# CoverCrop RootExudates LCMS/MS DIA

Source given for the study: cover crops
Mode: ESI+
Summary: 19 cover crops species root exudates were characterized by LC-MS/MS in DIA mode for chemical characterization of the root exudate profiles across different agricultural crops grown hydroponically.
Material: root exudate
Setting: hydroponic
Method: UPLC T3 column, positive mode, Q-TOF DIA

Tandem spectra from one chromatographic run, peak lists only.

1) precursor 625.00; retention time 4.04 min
[133.0868, 4.9] | [194.0967, 4.7] | [285.0766, 8.1] | [321.0947, 3.7] | [333.1890, 4.8] | [347.1684, 4.4] | [374.2160, 3.2] | [377.2150, 4.6] | [391.1951, 5.7] | [447.1293, 16.9] | [448.1320, 3.6] | [459.2805, 3.1] | [481.2626, 100.0] | [481.4847, 3.5] | [482.2664, 20.4] | [483.2680, 3.6] | [495.2424, 3.9] | [497.2365, 6.5] | [507.3160, 15.2] | [508.3191, 3.8] | [593.1879, 10.3] | [615.1695, 3.1] | [619.4161, 13.8] | [620.4188, 4.7]

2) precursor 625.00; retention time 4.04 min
[89.0600, 3.8] | [133.0866, 6.9] | [194.0970, 4.2] | [285.0768, 11.2] | [321.0961, 4.9] | [327.0868, 3.1] | [333.1885, 3.5] | [377.2153, 5.8] | [391.1955, 4.3] | [447.1292, 23.6] | [448.1331, 5.4] | [459.2813, 4.5] | [481.2635, 100.0] | [482.2693, 15.3] | [495.2427, 6.9] | [497.2367, 9.8] | [507.3160, 13.7] | [508.3189, 3.3] | [509.2209, 4.0] | [593.1875, 15.0] | [594.1919, 4.2] | [615.1697, 4.8] | [619.4167, 13.8] | [620.4184, 4.2]

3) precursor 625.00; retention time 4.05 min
[133.0863, 4.5] | [285.0767, 12.4] | [321.0955, 3.3] | [327.0873, 3.7] | [377.2148, 3.5] | [447.1295, 26.2] | [448.1329, 5.8] | [459.2810, 3.2] | [481.2634, 100.0] | [482.2681, 18.2] | [495.2421, 6.1] | [497.2374, 6.5] | [507.3160, 9.9] | [509.2221, 5.0] | [593.1876, 16.3] | [594.1916, 4.7] | [615.1688, 5.3] | [619.4163, 7.5]

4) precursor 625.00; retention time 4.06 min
[133.0868, 4.9] | [147.0447, 5.1] | [285.0768, 24.1] | [286.0800, 4.1] | [297.0764, 4.9] | [321.0957, 4.2] | [327.0870, 7.2] | [377.2154, 3.5] | [447.1291, 49.5] | [448.1330, 10.9] | [459.2819, 3.2] | [481.2629, 100.0] | [481.4849, 3.6] | [482.2663, 20.0] | [483.2682, 3.6] | [495.2423, 9.3] | [497.2371, 7.0] | [507.3162, 17.2] | [508.3197, 4.5] | [509.2215, 9.3] | [593.1878, 31.9] | [594.1921, 8.9] | [615.1700, 10.3] | [619.4167, 9.6]

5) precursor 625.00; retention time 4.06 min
[83.0860, 3.7] | [84.9604, 4.0] | [133.0872, 5.3] | [147.0445, 12.8] | [154.0503, 4.5] | [201.0496, 4.1] | [232.1566, 5.9] | [279.0947, 3.7] | [285.0764, 43.1] | [286.0803, 6.5] | [297.0763, 8.5] | [321.0948, 4.4] | [327.0867, 13.0] | [351.0872, 4.4] | [378.1940, 3.8] | [411.1082, 4.7] | [429.1184, 5.0] | [437.1363, 5.0] | [447.1291, 89.1] | [448.1323, 19.3] | [449.1348, 3.6] | [481.2624, 100.0] | [482.2663, 19.8] | [495.2424, 11.8] | [497.2371, 7.1] | [507.3157, 38.4] | [508.3182, 9.7] | [509.2206, 14.8] | [593.1874, 59.3] | [594.1913, 16.8] | [595.1949, 3.9] | [606.3837, 3.8] | [615.1691, 18.2] | [616.1738, 4.8] | [619.4153, 17.2] | [620.4188, 5.5]

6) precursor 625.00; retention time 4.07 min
[83.0859, 7.7] | [84.9602, 6.2] | [91.0543, 5.2] | [112.1126, 5.1] | [127.0735, 5.8] | [139.0733, 5.6] | [147.0445, 20.9] | [154.0504, 8.0] | [180.0708, 6.5] | [201.0491, 7.2] | [232.1575, 10.5] | [279.0950, 6.0] | [285.0769, 47.0] | [286.0797, 7.2] | [297.0771, 10.4] | [327.0872, 14.8] | [336.2254, 6.7] | [351.0871, 5.9] | [378.1918, 5.5] | [429.1190, 5.1] | [437.1367, 8.3] | [447.1289, 100.0] | [448.1326, 21.9] | [481.2626, 68.9] | [482.2665, 12.3] | [495.2427, 9.7] | [507.3160, 59.1] | [508.3180, 14.6] | [509.2207, 12.8] | [579.2279, 5.1] | [593.1871, 64.6] | [594.1914, 19.0] | [606.3851, 7.7] | [615.1695, 20.4] | [619.4157, 29.8] | [620.4171, 9.4]

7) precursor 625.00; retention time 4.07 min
[83.0863, 22.1] | [84.9607, 14.8] | [86.0243, 11.4] | [91.0542, 9.1] | [112.1125, 9.7] | [127.0734, 12.9] | [139.0733, 10.6] | [147.0449, 35.6] | [154.0499, 15.7] | [180.0703, 15.5] | [201.0489, 14.2] | [208.0955, 10.9] | [232.1585, 20.5] | [279.0949, 16.0] | [285.0766, 43.1] | [290.0832, 16.1] | [321.1864, 14.1] | [327.0876, 13.8] | [336.2260, 17.1] | [378.1913, 9.4] | [437.1372, 11.0] | [447.1292, 100.0] | [448.1327, 20.1] | [481.2631, 42.0] | [494.2844, 9.8] | [507.3160, 75.7] | [508.3193, 19.2] | [509.2238, 11.0] | [579.2283, 13.2] | [593.1880, 63.6] | [594.1917, 18.7] | [602.2610, 12.1] | [606.3852, 15.6] | [615.1702, 20.6] | [619.4153, 50.8] | [620.4185, 16.1]

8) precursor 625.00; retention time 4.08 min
[83.0860, 48.9] | [84.9602, 26.5] | [86.0243, 29.0] | [91.0547, 21.0] | [112.1128, 20.7] | [127.0732, 31.2] | [139.0731, 22.6] | [147.0445, 65.4] | [154.0505, 37.3] | [180.0704, 40.6] | [201.0486, 26.5] | [208.0952, 28.3] | [226.0756, 20.6] | [232.1593, 47.6] | [271.0801, 24.9] | [279.0947, 29.8] | [285.0764, 41.2] | [290.0822, 44.0] | [321.1852, 39.1] | [336.2267, 61.4] | [378.1911, 18.6] | [409.1671, 19.8] | [447.1289, 100.0] | [448.1335, 22.0] | [481.2638, 28.4] | [494.2842, 25.1] | [507.3156, 85.1] | [508.3183, 18.8] | [565.2855, 25.9] | [579.2272, 32.4] | [593.1877, 59.6] | [602.2603, 31.7] | [606.3842, 29.7] | [615.1684, 18.7] | [619.4149, 95.7] | [620.4200, 30.3]

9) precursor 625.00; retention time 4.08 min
[83.0861, 65.8] | [84.9600, 37.7] | [86.0241, 34.9] | [91.0546, 29.9] | [104.0349, 24.0] | [112.1125, 25.6] | [127.0734, 48.4] | [139.0736, 33.3] | [147.0446, 78.9] | [154.0504, 51.8] | [180.0703, 54.7] | [201.0490, 37.8] | [208.0956, 35.4] | [210.1129, 24.0] | [226.0756, 22.9] | [232.1573, 46.1] | [271.0802, 35.1] | [279.0945, 34.9] | [285.0774, 25.1] | [290.0824, 51.6] | [321.1852, 53.3] | [336.2267, 93.9] | [378.1922, 27.6] | [395.1776, 23.2] | [405.1743, 23.4] | [409.1647, 28.7] | [447.1286, 73.5] | [494.2862, 24.6] | [507.3152, 46.7] | [565.2870, 47.9] | [579.2274, 40.0] | [593.1873, 32.4] | [602.2612, 50.0] | [606.3846, 26.5] | [619.4138, 100.0] | [620.4193, 30.5]

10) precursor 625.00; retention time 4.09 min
[83.0855, 56.4] | [84.9602, 41.6] | [86.0241, 32.6] | [91.0550, 39.3] | [112.1126, 34.4] | [127.0730, 64.3] | [139.0726, 36.3] | [147.0446, 93.5] | [154.0504, 63.7] | [177.0545, 22.7] | [180.0707, 46.0] | [186.1147, 22.6] | [201.0489, 38.9] | [208.0945, 35.7] | [210.1113, 26.2] | [214.1438, 22.2] | [232.1579, 57.6] | [271.0794, 35.5] | [279.0944, 38.5] | [290.0808, 37.6] | [293.1405, 22.4] | [321.1848, 33.6] | [336.2259, 100.0] | [378.1906, 24.6] | [391.1947, 32.5] | [405.1737, 36.0] | [409.1660, 21.8] | [447.1289, 74.8] | [494.2844, 21.4] | [507.3158, 24.6] | [565.2883, 66.2] | [579.2280, 34.8] | [602.2596, 59.7] | [606.3840, 30.0] | [619.4136, 80.4] | [620.4177, 24.6]

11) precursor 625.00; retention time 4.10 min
[83.0857, 32.5] | [84.9601, 34.8] | [86.0246, 16.7] | [91.0544, 44.1] | [112.1124, 31.7] | [115.0544, 16.1] | [127.0730, 58.0] | [139.0736, 34.9] | [147.0445, 100.0] | [154.0505, 59.9] | [177.0559, 25.4] | [180.0707, 23.5] | [188.1440, 17.5] | [201.0492, 38.8] | [208.0951, 18.9] | [210.1123, 25.1] | [214.1438, 27.1] | [232.1561, 51.3] | [271.0791, 18.5] | [279.0953, 36.1] | [290.0822, 18.6] | [293.1398, 19.6] | [336.2264, 45.3] | [351.0867, 17.7] | [378.1920, 24.9] | [391.1958, 29.8] | [405.1742, 28.6] | [447.1295, 78.1] | [534.3655, 19.1] | [565.2869, 64.5] | [579.2277, 16.3] | [602.2599, 55.7] | [603.2623, 17.6] | [606.3843, 28.8] | [619.4142, 47.4] | [620.4166, 15.9]

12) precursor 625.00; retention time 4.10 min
[83.0857, 13.8] | [84.9596, 28.0] | [91.0548, 42.3] | [105.0696, 12.8] | [112.1126, 24.8] | [115.0546, 14.8] | [119.0862, 13.2] | [127.0729, 53.2] | [128.0638, 13.3] | [139.0732, 34.5] | [145.1021, 12.7] | [147.0447, 100.0] | [154.0503, 51.9] | [177.0562, 21.4] | [201.0490, 28.7] | [205.0513, 13.3] | [210.1131, 20.0] | [214.1439, 20.3] | [232.1553, 54.8] | [279.0959, 29.5] | [336.2273, 17.3] | [351.0875, 12.9] | [378.1926, 27.7] | [389.1475, 12.8] | [391.1960, 29.7] | [405.1746, 25.6] | [447.1288, 76.5] | [448.1350, 16.6] | [494.2837, 13.0] | [565.2911, 62.1] | [566.2979, 16.2] | [593.1868, 15.2] | [602.2611, 50.5] | [603.2639, 16.3] | [606.3849, 35.2] | [619.4132, 38.5]

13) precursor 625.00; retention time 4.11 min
[84.9599, 20.5] | [91.0549, 27.4] | [105.0699, 10.4] | [112.1128, 18.6] | [115.0544, 10.8] | [119.0495, 11.0] | [127.0733, 33.1] | [139.0737, 22.4] | [147.0446, 100.0] | [154.0508, 36.3] | [177.0556, 16.1] | [201.0488, 23.9] | [205.0516, 10.5] | [210.1134, 15.6] | [214.1444, 23.0] | [232.1557, 47.7] | [279.0946, 21.0] | [293.1409, 9.9] | [351.0876, 9.8] | [378.1922, 26.0] | [389.1467, 9.3] | [391.1939, 25.6] | [402.1904, 10.7] | [405.1748, 19.5] | [447.1294, 63.9] | [448.1325, 13.3] | [494.2855, 11.1] | [565.2946, 56.2] | [565.3248, 11.7] | [566.2867, 9.9] | [593.1872, 12.7] | [602.2607, 40.3] | [603.2635, 10.6] | [606.3844, 27.9] | [619.4155, 43.4] | [620.4197, 13.7]

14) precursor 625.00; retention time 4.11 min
[84.9602, 17.7] | [91.0546, 18.6] | [105.0703, 8.0] | [112.1122, 16.1] | [119.0496, 10.0] | [127.0733, 24.7] | [139.0736, 20.0] | [147.0445, 100.0] | [148.0478, 9.9] | [154.0505, 33.4] | [177.0556, 12.6] | [194.0972, 11.7] | [201.0473, 15.6] | [210.1127, 11.0] | [214.1439, 19.0] | [232.1550, 48.6] | [279.0951, 18.7] | [351.0876, 8.1] | [378.1924, 25.1] | [379.1942, 9.3] | [391.1953, 31.0] | [402.1924, 7.3] | [405.1739, 15.5] | [447.1289, 55.0] | [448.1328, 13.5] | [465.3029, 8.0] | [475.3271, 10.6] | [494.2846, 14.4] | [565.2905, 42.9] | [565.3237, 15.1] | [593.1874, 8.9] | [602.2596, 33.3] | [603.2645, 10.3] | [606.3848, 22.6] | [619.4144, 50.1] | [620.4178, 17.1]

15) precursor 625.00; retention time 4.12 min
[84.9604, 15.7] | [91.0545, 15.6] | [112.1124, 15.2] | [115.0546, 7.9] | [119.0498, 9.3] | [127.0726, 21.4] | [139.0730, 22.7] | [147.0443, 100.0] | [148.0479, 10.0] | [154.0505, 34.8] | [177.0555, 12.3] | [194.0967, 10.8] | [196.1340, 8.1] | [201.0483, 19.1] | [210.1129, 13.8] | [214.1443, 19.5] | [232.1547, 48.7] | [279.0944, 15.9] | [349.1646, 7.9] | [378.1916, 27.5] | [391.1953, 38.8] | [405.1742, 12.7] | [447.1289, 54.9] | [448.1323, 12.0] | [475.3261, 12.5] | [494.2852, 15.3] | [506.2845, 8.7] | [534.3620, 7.9] | [565.2925, 50.0] | [565.3223, 14.1] | [566.2889, 11.5] | [602.2604, 26.6] | [603.2635, 8.8] | [606.3847, 20.6] | [619.4144, 48.9] | [620.4180, 16.1]

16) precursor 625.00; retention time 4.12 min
[84.9603, 24.2] | [91.0548, 19.2] | [112.1127, 23.1] | [115.0541, 13.3] | [119.0497, 11.9] | [127.0726, 29.6] | [139.0731, 34.9] | [147.0444, 100.0] | [154.0506, 62.7] | [177.0555, 16.6] | [194.0963, 12.5] | [201.0488, 26.1] | [210.1131, 24.2] | [214.1444, 22.5] | [232.1549, 50.9] | [279.0952, 24.3] | [349.1630, 12.1] | [378.1920, 32.5] | [391.1953, 43.0] | [405.1719, 12.3] | [420.2028, 10.5] | [435.2189, 10.2] | [447.1286, 75.7] | [448.1328, 15.8] | [449.2016, 10.8] | [465.3047, 10.9] | [475.3268, 19.4] | [494.2836, 17.1] | [506.2855, 12.9] | [534.3631, 12.0] | [565.2901, 95.5] | [566.2955, 22.1] | [602.2590, 27.7] | [606.3832, 30.1] | [619.4154, 45.6] | [620.4163, 16.9]

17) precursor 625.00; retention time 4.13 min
[84.9602, 22.3] | [91.0546, 17.3] | [112.0400, 11.3] | [112.1123, 21.2] | [115.0537, 11.0] | [127.0726, 34.1] | [139.0730, 44.6] | [147.0443, 52.1] | [154.0502, 76.7] | [160.0400, 10.4] | [177.0552, 12.7] | [201.0489, 22.7] | [210.1128, 30.6] | [214.1443, 12.4] | [232.1550, 27.2] | [253.1408, 10.8] | [279.0945, 22.6] | [336.1800, 10.2] | [349.1655, 11.3] | [378.1921, 16.5] | [391.1952, 31.6] | [405.1738, 9.9] | [420.2025, 11.7] | [447.1287, 69.3] | [448.1325, 13.1] | [461.2715, 12.5] | [475.3268, 17.2] | [494.2847, 12.9] | [506.2842, 10.8] | [565.2875, 100.0] | [566.2877, 21.6] | [571.1420, 12.0] | [602.2609, 21.7] | [606.3835, 28.7] | [607.3859, 9.9] | [619.4151, 22.1]

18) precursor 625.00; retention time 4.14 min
[84.9597, 23.8] | [91.0543, 14.9] | [112.0395, 13.5] | [112.1123, 22.8] | [115.0540, 11.4] | [127.0724, 39.5] | [139.0725, 53.7] | [147.0446, 29.6] | [154.0503, 100.0] | [177.0550, 16.0] | [201.0489, 24.8] | [210.1127, 38.2] | [214.1438, 10.4] | [232.1551, 15.8] | [253.1413, 13.4] | [279.0938, 24.5] | [303.1774, 13.9] | [336.1786, 13.9] | [369.1519, 12.6] | [385.1861, 12.5] | [391.1964, 25.3] | [405.1738, 12.9] | [420.2036, 15.6] | [437.1432, 10.5] | [447.1290, 82.1] | [448.1322, 16.1] | [449.2001, 12.1] | [461.2733, 20.8] | [475.3251, 24.2] | [565.2865, 87.9] | [566.2880, 21.9] | [571.1422, 11.0] | [602.2593, 19.6] | [606.3838, 37.0] | [607.3842, 11.3] | [619.4123, 11.8]

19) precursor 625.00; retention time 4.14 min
[84.9605, 22.1] | [91.0545, 16.3] | [105.0698, 8.5] | [112.0408, 14.3] | [112.1125, 18.9] | [115.0543, 11.7] | [127.0727, 37.8] | [139.0731, 52.8] | [147.0448, 14.1] | [154.0503, 94.1] | [168.0645, 9.3] | [177.0556, 17.6] | [201.0472, 17.9] | [210.1133, 39.2] | [253.1420, 16.4] | [279.0946, 20.4] | [293.1362, 8.6] | [303.1790, 19.6] | [311.1835, 9.6] | [336.1795, 11.0] | [369.1531, 11.0] | [385.1830, 11.5] | [391.1982, 22.9] | [405.1749, 10.8] | [420.2022, 17.3] | [447.1287, 100.0] | [448.1320, 21.5] | [449.2017, 13.4] | [461.2749, 20.2] | [475.3256, 32.6] | [565.2862, 43.8] | [566.2930, 13.0] | [571.1456, 9.7] | [602.2598, 20.0] | [606.3835, 37.9] | [607.3892, 12.8]

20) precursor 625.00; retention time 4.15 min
[84.9601, 13.3] | [91.0543, 9.9] | [112.0395, 7.0] | [112.1126, 15.4] | [115.0544, 7.3] | [127.0725, 22.0] | [128.0638, 6.1] | [139.0732, 32.3] | [147.0454, 6.1] | [154.0504, 55.8] | [168.0662, 6.2] | [177.0553, 11.3] | [201.0488, 12.7] | [210.1134, 21.7] | [253.1425, 12.4] | [279.0956, 14.6] | [303.1784, 13.6] | [311.1832, 8.1] | [336.1785, 6.6] | [369.1530, 8.7] | [391.1983, 18.3] | [420.2032, 14.0] | [421.2063, 5.7] | [435.2190, 5.7] | [447.1289, 100.0] | [448.1319, 21.0] | [449.1998, 8.2] | [461.2741, 10.1] | [475.3267, 23.4] | [476.3310, 6.5] | [565.2856, 11.4] | [571.1415, 5.9] | [602.2618, 12.5] | [606.3837, 22.5] | [607.3898, 7.1] | [618.3847, 6.5]

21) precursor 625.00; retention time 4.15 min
[84.9603, 11.9] | [91.0550, 7.4] | [112.0404, 4.8] | [112.1127, 11.9] | [115.0545, 4.7] | [127.0724, 14.4] | [139.0734, 22.3] | [147.0444, 4.9] | [154.0503, 39.7] | [168.0672, 5.0] | [177.0549, 10.6] | [201.0484, 11.5] | [210.1131, 16.0] | [213.1256, 5.0] | [253.1414, 10.5] | [279.0953, 11.0] | [303.1774, 11.8] | [311.1835, 6.8] | [323.0936, 4.8] | [351.0877, 5.4] | [369.1541, 8.8] | [391.1989, 17.4] | [420.2027, 13.2] | [421.2053, 5.0] | [435.2202, 5.9] | [447.1292, 100.0] | [448.1329, 22.5] | [449.1985, 6.7] | [461.2748, 5.7] | [475.3260, 15.4] | [507.3123, 5.0] | [571.1437, 8.7] | [602.2608, 7.8] | [606.3845, 17.9] | [607.3848, 5.6] | [618.3853, 6.5]

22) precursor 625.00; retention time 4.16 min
[84.9601, 13.5] | [91.0549, 8.3] | [112.1127, 16.9] | [115.0548, 5.7] | [127.0725, 17.6] | [139.0726, 21.5] | [154.0504, 39.1] | [177.0545, 14.7] | [201.0484, 16.7] | [210.1127, 14.4] | [253.1423, 13.2] | [279.0947, 13.5] | [303.1789, 12.8] | [311.1837, 8.2] | [317.1562, 7.0] | [323.0938, 6.9] | [325.1080, 6.3] | [351.0871, 7.9] | [369.1529, 15.2] | [391.1972, 17.9] | [405.1720, 5.9] | [420.2027, 19.0] | [421.2056, 9.4] | [435.2197, 8.6] | [447.1288, 100.0] | [448.1324, 22.1] | [449.1993, 8.5] | [475.3268, 11.2] | [494.2827, 6.3] | [507.3142, 6.3] | [525.2868, 11.7] | [565.3196, 8.7] | [571.1426, 23.4] | [602.2607, 6.0] | [606.3828, 17.1] | [618.3837, 7.4]

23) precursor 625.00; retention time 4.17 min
[84.9604, 18.7] | [91.0547, 10.8] | [112.1124, 25.0] | [127.0727, 25.8] | [139.0728, 31.5] | [154.0506, 53.7] | [177.0556, 26.1] | [201.0498, 24.7] | [210.1124, 20.8] | [253.1413, 16.6] | [279.0954, 23.0] | [303.1781, 19.2] | [307.0987, 11.2] | [311.1839, 11.6] | [317.1577, 12.1] | [323.0923, 12.9] | [325.1085, 12.9] | [351.0869, 15.3] | [369.1530, 29.7] | [391.1976, 27.7] | [420.2030, 27.5] | [421.2052, 14.4] | [435.2208, 16.1] | [447.1290, 100.0] | [448.1320, 21.2] | [449.1996, 15.0] | [494.2837, 11.4] | [525.2886, 63.0] | [526.2916, 12.4] | [539.2688, 12.6] | [553.2484, 14.3] | [565.3209, 20.6] | [571.1423, 46.0] | [572.1473, 13.4] | [606.3844, 22.0] | [618.3849, 11.0]

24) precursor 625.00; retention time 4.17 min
[84.9603, 14.1] | [91.0547, 7.9] | [112.1127, 17.8] | [127.0732, 14.5] | [139.0726, 18.8] | [154.0503, 29.2] | [177.0549, 22.8] | [201.0497, 15.7] | [209.0817, 9.2] | [210.1128, 12.8] | [253.1409, 7.7] | [279.0945, 14.3] | [303.1786, 14.9] | [311.1821, 8.1] | [317.1582, 11.0] | [323.0922, 7.9] | [351.0867, 8.3] | [369.1526, 17.6] | [391.1989, 23.3] | [405.1750, 9.0] | [420.2015, 11.8] | [421.2053, 8.5] | [435.2211, 13.2] | [447.1289, 35.7] | [448.1330, 8.0] | [449.2005, 11.8] | [494.2833, 7.8] | [525.2884, 100.0] | [526.2922, 22.9] | [539.2668, 14.3] | [553.2480, 11.2] | [565.3210, 14.3] | [571.1419, 24.0] | [572.1470, 7.4] | [602.2623, 10.5] | [606.3842, 12.7]

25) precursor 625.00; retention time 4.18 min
[84.9600, 6.8] | [91.0550, 4.4] | [112.1121, 8.4] | [115.0544, 4.0] | [127.0731, 7.6] | [133.0879, 6.9] | [139.0734, 8.1] | [154.0508, 14.3] | [167.0718, 4.8] | [177.0555, 13.0] | [201.0492, 6.9] | [209.0817, 6.7] | [210.1131, 5.0] | [279.0942, 6.1] | [303.1790, 9.3] | [311.1828, 4.1] | [317.1588, 7.3] | [369.1535, 5.4] | [377.2143, 4.8] | [391.1998, 15.2] | [405.1761, 5.5] | [435.2212, 6.6] | [447.1289, 9.4] | [449.2008, 6.1] | [457.3322, 6.4] | [503.3106, 4.5] | [525.2892, 100.0] | [526.2928, 20.9] | [527.2947, 4.3] | [539.2684, 9.3] | [541.2628, 7.1] | [553.2488, 8.1] | [565.3221, 5.3] | [571.1455, 7.1] | [602.2615, 6.8] | [606.3856, 6.1]

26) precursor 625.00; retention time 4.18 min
[84.9603, 4.7] | [91.0547, 3.3] | [112.1128, 5.6] | [127.0733, 4.0] | [133.0875, 6.3] | [139.0739, 5.1] | [154.0504, 6.9] | [167.0710, 3.6] | [177.0552, 11.4] | [201.0489, 5.2] | [209.0815, 5.5] | [210.1137, 3.1] | [279.0954, 5.8] | [303.1790, 6.4] | [317.1573, 5.6] | [377.2155, 5.4] | [391.2003, 12.0] | [405.1749, 3.4] | [435.2209, 5.7] | [447.1294, 4.2] | [449.2005, 4.7] | [457.3317, 6.0] | [503.3091, 4.0] | [525.2886, 100.0] | [526.2926, 21.8] | [527.2957, 4.0] | [539.2676, 6.5] | [541.2622, 6.7] | [553.2487, 6.0] | [602.2589, 3.0] | [606.3848, 4.0]

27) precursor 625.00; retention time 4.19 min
[84.9599, 4.1] | [112.1128, 3.8] | [127.0732, 3.2] | [133.0871, 5.7] | [139.0736, 3.3] | [154.0499, 5.6] | [167.0722, 3.2] | [177.0552, 12.0] | [201.0486, 4.1] | [209.0811, 4.6] | [279.0937, 3.7] | [303.1777, 5.0] | [317.1574, 5.2] | [377.2148, 6.6] | [391.1987, 10.2] | [435.2202, 5.6] | [449.1992, 4.1] | [457.3330, 4.6] | [503.3073, 4.0] | [525.2885, 100.0] | [526.2921, 21.9] | [527.2950, 4.4] | [539.2681, 6.8] | [541.2626, 7.1] | [553.2485, 4.4] | [606.3848, 3.3]

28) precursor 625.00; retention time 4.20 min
[84.9600, 3.6] | [112.1126, 3.4] | [127.0732, 3.0] | [133.0868, 5.8] | [154.0505, 3.9] | [167.0714, 3.2] | [177.0550, 13.9] | [201.0484, 3.4] | [209.0814, 4.4] | [279.0938, 3.3] | [303.1777, 4.7] | [317.1582, 5.1] | [377.2146, 8.0] | [391.1960, 9.9] | [408.2010, 3.0] | [435.2201, 7.4] | [449.1998, 4.0] | [471.3476, 4.3] | [503.3069, 4.0] | [525.2880, 100.0] | [526.2915, 22.4] | [527.2944, 4.2] | [539.2670, 6.0] | [541.2621, 7.4] | [553.2471, 4.1]

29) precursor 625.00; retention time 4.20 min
[84.9597, 3.4] | [112.1124, 3.6] | [127.0734, 3.1] | [133.0866, 5.7] | [154.0503, 3.7] | [167.0716, 3.2] | [177.0552, 13.1] | [201.0483, 3.1] | [209.0817, 5.0] | [279.0942, 3.1] | [303.1782, 5.0] | [311.1824, 3.3] | [317.1591, 5.2] | [336.0886, 3.1] | [377.2146, 10.3] | [391.1957, 11.3] | [405.1741, 3.0] | [435.2202, 9.2] | [449.1997, 4.8] | [471.3472, 6.7] | [489.3579, 3.9] | [503.3065, 3.8] | [525.2884, 100.0] | [526.2923, 22.6] | [527.2941, 4.4] | [539.2675, 6.2] | [541.2635, 7.3] | [553.2479, 4.3] | [620.3989, 3.6]

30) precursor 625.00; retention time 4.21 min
[84.9602, 3.1] | [112.1130, 3.6] | [127.0735, 3.1] | [133.0872, 5.7] | [154.0508, 3.6] | [167.0719, 3.1] | [177.0553, 10.5] | [201.0489, 3.0] | [209.0815, 5.5] | [279.0948, 3.2] | [303.1782, 4.8] | [311.1832, 3.5] | [317.1581, 4.8] | [377.2151, 10.6] | [391.1953, 11.0] | [435.2208, 8.9] | [449.1994, 4.1] | [471.3475, 6.5] | [489.3586, 4.6] | [503.3074, 3.9] | [525.2887, 100.0] | [526.2922, 22.4] | [527.2950, 4.0] | [539.2687, 5.4] | [541.2625, 7.2] | [553.2473, 3.9] | [620.3981, 3.4]
